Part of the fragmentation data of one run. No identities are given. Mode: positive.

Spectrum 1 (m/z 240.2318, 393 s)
[240.2301, 999]  [218.9911, 288]  [207.1756, 483]  [181.0067, 313]  [172.0325, 483]  [162.9969, 390]  [162.9411, 372]  [151.0760, 279]  [99.1160, 500]

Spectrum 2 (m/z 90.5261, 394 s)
[88.0697, 145]  [88.0217, 587]  [79.0171, 999]

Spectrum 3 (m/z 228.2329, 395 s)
[228.2295, 999]  [212.9988, 119]  [158.9663, 160]  [145.9546, 154]  [136.1205, 67]  [133.8432, 157]  [123.0819, 64]  [108.0405, 192]  [98.9735, 166]  [95.0885, 163]  [88.0735, 172]

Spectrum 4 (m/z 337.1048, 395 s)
[337.1057, 999]  [335.2640, 194]  [319.2792, 157]  [298.8370, 79]  [297.8755, 297]  [297.2000, 345]  [297.1451, 272]  [258.8701, 230]  [248.0655, 230]  [245.0065, 200]  [236.0014, 224]

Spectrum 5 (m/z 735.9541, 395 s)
[735.9588, 349]  [735.9493, 521]  [734.4242, 411]  [733.4601, 245]  [727.4448, 239]  [726.4777, 270]  [724.9675, 319]  [703.3879, 264]  [692.4065, 435]  [689.9866, 264]  [663.8319, 270]  [586.2703, 319]  [487.3122, 276]  [485.1948, 282]  [481.2722, 417]  [479.7714, 441]  [458.7572, 392]  [437.2320, 257]  [409.1486, 306]  [374.9469, 337]  [368.8627, 502]  [344.9425, 398]  [326.9406, 276]  [313.1600, 374]  [292.8294, 294]  [283.1775, 251]  [256.2635, 319]  [255.2320, 999]  [249.9854, 282]  [247.0895, 362]  [227.8877, 300]  [222.0169, 343]  [194.0725, 380]  [177.1123, 374]  [133.0852, 306]  [89.0594, 294]

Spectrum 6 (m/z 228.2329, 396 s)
[228.2335, 999]  [223.0163, 146]  [214.1348, 34]  [205.0180, 180]  [188.9501, 161]  [177.0118, 101]  [171.0275, 169]  [159.0014, 207]  [143.9990, 203]  [111.1162, 274]  [108.0406, 214]

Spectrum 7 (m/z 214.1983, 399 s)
[214.1987, 999]  [210.1852, 152]  [198.1957, 135]  [196.1690, 172]  [182.1532, 90]  [149.9370, 80]  [142.1243, 159]  [140.1085, 110]  [135.0788, 140]  [128.1113, 247]  [122.0870, 177]

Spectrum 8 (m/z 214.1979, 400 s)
[196.0911, 728]  [196.0522, 742]  [195.1180, 271]  [194.9764, 685]  [189.9789, 999]  [184.1792, 557]  [171.0665, 942]  [159.0140, 614]  [157.1369, 642]  [149.9395, 514]  [142.1206, 442]  [131.9297, 585]  [128.1034, 728]  [114.0907, 599]  [90.9037, 770]  [81.8821, 343]

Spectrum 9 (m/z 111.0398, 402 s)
[99.0125, 932]  [96.0058, 755]  [88.0221, 955]  [87.0040, 999]

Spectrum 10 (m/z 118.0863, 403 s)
[118.0859, 999]  [109.5273, 129]

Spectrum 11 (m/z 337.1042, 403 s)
[337.1042, 999]  [335.1914, 445]  [335.1419, 546]  [333.6899, 219]  [325.3503, 195]  [299.8036, 148]  [298.1503, 445]  [241.1818, 180]  [236.9432, 382]  [235.8031, 226]  [210.1968, 265]  [207.9920, 297]  [194.9959, 554]  [151.1494, 398]

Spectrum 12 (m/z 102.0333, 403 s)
[97.0312, 316]  [88.9545, 79]  [88.0250, 999]  [81.0352, 115]  [79.0185, 205]

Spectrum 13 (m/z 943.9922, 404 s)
[943.9905, 999]  [942.3068, 293]  [940.2514, 262]  [924.8075, 254]  [911.5131, 262]  [908.4186, 491]  [906.3706, 246]  [844.3111, 380]  [843.3294, 270]  [800.3730, 301]  [798.0182, 285]  [788.7286, 301]  [764.2608, 325]  [762.4702, 349]  [757.2861, 214]  [743.3026, 285]  [710.9265, 254]  [692.3072, 293]  [661.3604, 278]  [601.4383, 270]  [581.6873, 301]  [553.2144, 341]  [543.0958, 325]  [529.1306, 262]  [485.0898, 365]  [484.2101, 317]  [479.0837, 396]  [475.0802, 365]  [449.3631, 389]  [397.8161, 278]  [383.1833, 365]  [369.1568, 500]  [355.1708, 293]  [324.3254, 349]  [194.9292, 341]  [107.9641, 571]

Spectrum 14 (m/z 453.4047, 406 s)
[453.4040, 267]  [412.1340, 22]  [409.2132, 21]  [387.1591, 21]  [380.0766, 31]  [353.7129, 23]  [352.3464, 118]  [351.3445, 373]  [351.0494, 24]  [350.3414, 999]  [350.0382, 22]  [346.9875, 24]  [335.2023, 33]  [305.6978, 21]  [301.0475, 22]  [210.1997, 25]  [198.8625, 27]  [185.1702, 24]  [184.8517, 27]  [184.1694, 74]  [135.1181, 26]

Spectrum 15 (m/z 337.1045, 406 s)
[337.1044, 999]  [335.3370, 125]  [335.2132, 141]  [331.2178, 102]  [320.2855, 122]  [313.2008, 173]  [279.8256, 161]  [279.0546, 91]  [276.1888, 144]  [274.8793, 141]  [242.9758, 122]  [185.0897, 127]  [161.1293, 102]  [144.0850, 133]  [139.0798, 144]  [112.1181, 141]  [103.0494, 113]  [85.9853, 147]  [85.1027, 190]  [82.9488, 108]

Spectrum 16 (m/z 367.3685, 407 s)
[367.3679, 879]  [365.3592, 166]  [365.1317, 169]  [351.2258, 155]  [348.6524, 191]  [340.9962, 166]  [337.9232, 124]  [327.2357, 109]  [326.2332, 120]  [326.2008, 127]  [325.2285, 109]  [324.3185, 293]  [323.3634, 92]  [323.3171, 487]  [322.3104, 999]  [322.2419, 71]  [311.1337, 124]  [246.1844, 201]  [223.0967, 99]  [206.1098, 145]  [186.9987, 208]  [177.0569, 148]  [149.9445, 138]

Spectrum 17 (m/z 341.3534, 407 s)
[341.3515, 636]  [339.3938, 129]  [339.1448, 110]  [339.1009, 268]  [338.8301, 177]  [321.8387, 29]  [320.1184, 229]  [301.2064, 62]  [298.9748, 239]  [297.2860, 311]  [297.2243, 215]  [296.3544, 277]  [296.2934, 999]  [295.8823, 263]  [255.2909, 234]  [255.2083, 229]  [243.0069, 282]  [241.2282, 277]  [240.2303, 889]  [240.1149, 115]  [232.9211, 124]  [212.1440, 249]  [183.1744, 191]  [170.1448, 258]  [125.0039, 225]  [116.0270, 268]  [80.0540, 182]

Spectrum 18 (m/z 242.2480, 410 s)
[242.2489, 999]  [222.0320, 128]  [200.2050, 166]  [180.0881, 38]  [178.9933, 172]  [160.1216, 178]  [158.9515, 128]  [149.1010, 108]  [143.9968, 131]  [127.1625, 119]  [127.1446, 102]  [113.1345, 218]  [102.0911, 151]  [85.1028, 99]

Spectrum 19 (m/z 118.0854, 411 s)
[118.0871, 999]  [103.0616, 228]

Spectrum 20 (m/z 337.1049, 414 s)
[337.1042, 999]  [335.3225, 324]  [335.1879, 324]  [324.2935, 51]  [320.2856, 222]  [319.6989, 128]  [319.2834, 341]  [311.1898, 461]  [296.1628, 341]  [295.8686, 316]  [281.2408, 94]  [275.1860, 452]  [268.1577, 333]  [223.0729, 213]  [217.0774, 538]  [212.8482, 658]  [196.1163, 299]  [194.1281, 418]  [151.0988, 589]  [97.0978, 418]

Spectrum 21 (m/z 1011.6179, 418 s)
[1008.1030, 34]  [967.5916, 36]  [840.4966, 58]  [693.9659, 31]  [690.4772, 31]  [690.4150, 79]  [689.4110, 96]  [670.4194, 42]  [669.4592, 40]  [663.4629, 33]  [408.2128, 35]  [388.2312, 33]  [387.1978, 35]  [386.1971, 27]  [385.2014, 55]  [378.9840, 32]  [377.4569, 36]  [373.7044, 43]  [369.1878, 71]  [368.1923, 287]  [367.2339, 40]  [367.1891, 999]  [367.1397, 31]  [364.2289, 44]  [363.2372, 36]  [362.2339, 35]  [351.2696, 27]  [349.2089, 49]  [348.2140, 36]  [347.2168, 52]  [346.2395, 40]  [346.2020, 56]  [345.2042, 115]  [142.9369, 26]  [121.0808, 39]  [108.9910, 36]

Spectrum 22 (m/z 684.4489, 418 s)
[682.9414, 143]  [597.9379, 70]  [537.1726, 106]  [509.2817, 95]  [419.2307, 95]  [396.2593, 57]  [386.3418, 66]  [367.2189, 122]  [367.1821, 279]  [350.0751, 120]  [347.1985, 129]  [346.2079, 559]  [345.6924, 52]  [345.2045, 999]  [340.2583, 120]  [334.2600, 138]  [283.2631, 136]  [282.1113, 134]  [277.0952, 134]  [133.0853, 100]  [120.9574, 399]  [99.0447, 161]

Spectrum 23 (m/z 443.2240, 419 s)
[441.3778, 186]  [441.3403, 245]  [441.2233, 162]  [439.2170, 217]  [422.1052, 182]  [420.2122, 320]  [417.1938, 245]  [416.2077, 194]  [415.2309, 170]  [415.1959, 197]  [413.2604, 182]  [400.2286, 276]  [399.8210, 150]  [399.1913, 229]  [398.2285, 162]  [398.1890, 399]  [397.1938, 999]  [396.0456, 237]  [387.1198, 170]  [379.1771, 494]  [363.2071, 186]  [347.3132, 182]  [338.3419, 296]  [326.8723, 158]  [300.2270, 201]  [290.8427, 201]  [272.8296, 158]  [237.1236, 194]  [190.9638, 182]  [179.9811, 154]  [179.1446, 182]  [175.0178, 217]  [154.9305, 225]  [147.1145, 194]  [136.9214, 213]  [122.0145, 190]

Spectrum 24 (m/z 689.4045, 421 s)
[689.4072, 26]  [686.8936, 44]  [686.4352, 33]  [616.8889, 25]  [606.4411, 25]  [503.3102, 20]  [493.1885, 73]  [460.8845, 24]  [403.3427, 21]  [385.1955, 148]  [371.2913, 59]  [369.1852, 123]  [369.0728, 22]  [368.1918, 281]  [368.1263, 27]  [367.1886, 999]  [366.8077, 30]  [366.0771, 34]  [365.0014, 49]  [362.3098, 26]  [358.1556, 40]  [356.8025, 45]  [347.2068, 102]  [346.0807, 42]  [345.2051, 34]  [292.8907, 44]  [283.2606, 53]  [275.0407, 87]  [142.9542, 67]  [142.9381, 53]  [120.9562, 46]  [96.0895, 65]

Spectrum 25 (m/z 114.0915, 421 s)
[114.0905, 999]  [103.2008, 18]

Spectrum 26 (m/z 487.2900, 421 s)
[487.2852, 999]  [484.8228, 195]  [484.7921, 140]  [460.2147, 144]  [433.2051, 172]  [422.2074, 207]  [421.3174, 152]  [421.2113, 144]  [420.2079, 222]  [417.2021, 195]  [416.2131, 191]  [415.2023, 187]  [399.1773, 187]  [398.2762, 160]  [398.2445, 156]  [398.1956, 297]  [397.1954, 219]  [391.3439, 234]  [379.1596, 242]  [378.1875, 269]  [362.1774, 316]  [361.1718, 164]  [256.2308, 503]  [255.2311, 948]  [239.1514, 211]  [235.1045, 230]  [211.2038, 281]  [208.0923, 211]  [190.9529, 168]  [186.0862, 207]  [136.9196, 164]  [131.0725, 226]  [123.1150, 238]

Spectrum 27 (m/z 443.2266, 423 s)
[441.2548, 277]  [434.2028, 197]  [432.7831, 220]  [422.1951, 253]  [420.2734, 239]  [420.2041, 347]  [415.2169, 286]  [398.1966, 225]  [397.2759, 356]  [397.1916, 999]  [381.2516, 188]  [379.1772, 647]  [367.8783, 206]  [362.1758, 188]  [361.1778, 258]  [345.2195, 211]  [331.8764, 235]  [326.8651, 216]  [317.2294, 310]  [299.2216, 216]  [256.2349, 192]  [255.2277, 281]  [255.1033, 239]  [253.9140, 225]  [247.2239, 249]  [211.2038, 192]  [197.9887, 197]  [192.8779, 328]  [190.9559, 314]  [177.1070, 281]  [172.9447, 324]  [169.1969, 314]  [154.9347, 347]  [136.9382, 239]  [136.9216, 577]  [133.0876, 235]

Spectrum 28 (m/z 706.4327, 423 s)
[685.4822, 60]  [646.4656, 106]  [625.3560, 62]  [597.4083, 117]  [596.3591, 93]  [577.8244, 115]  [577.2894, 139]  [533.3139, 80]  [459.2342, 80]  [415.4416, 134]  [385.1951, 177]  [384.1528, 79]  [383.1521, 143]  [382.1527, 60]  [370.1944, 117]  [369.1907, 113]  [368.1926, 364]  [367.2380, 84]  [367.1887, 999]  [346.2101, 75]  [331.1742, 82]  [292.9008, 84]  [290.1718, 68]  [284.2678, 79]  [283.2653, 79]  [277.0919, 75]  [263.1256, 62]  [255.2303, 91]  [247.0333, 84]  [236.0014, 93]  [142.9418, 101]  [133.0866, 145]  [123.0753, 106]  [120.9551, 183]  [117.0914, 101]  [89.0613, 93]

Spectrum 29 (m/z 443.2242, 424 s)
[441.3069, 217]  [433.2174, 160]  [422.2399, 180]  [420.2122, 160]  [419.2266, 123]  [417.2288, 291]  [415.3929, 172]  [415.2068, 209]  [413.2564, 180]  [398.1928, 209]  [397.1912, 999]  [396.2554, 237]  [381.1778, 180]  [379.1820, 336]  [361.1674, 168]  [344.8719, 139]  [335.2094, 197]  [331.1778, 213]  [328.8629, 197]  [328.6646, 213]  [290.8453, 172]  [263.1643, 184]  [256.2365, 168]  [255.2301, 344]  [228.9001, 209]  [221.1410, 176]  [211.8949, 336]  [190.9524, 217]  [187.0311, 143]  [174.9415, 229]  [172.9409, 229]  [154.9305, 221]  [136.9247, 344]  [134.0848, 266]  [126.0171, 246]  [102.0628, 229]

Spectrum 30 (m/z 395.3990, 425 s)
[395.3988, 999]  [388.8937, 257]  [379.1739, 131]  [354.2909, 122]  [352.3477, 257]  [351.3505, 222]  [351.2590, 39]  [350.3385, 855]  [349.3130, 170]  [335.0965, 214]  [330.1728, 179]  [293.0267, 105]  [255.2335, 253]  [206.1581, 209]  [93.9097, 188]

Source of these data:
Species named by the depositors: Homo sapiens
Acquired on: maXis
Material: personal beauty product
Method: UPLC-Q-TOF maXis positive mode
Project: Personal Beauty products used during T0 and T7-T9
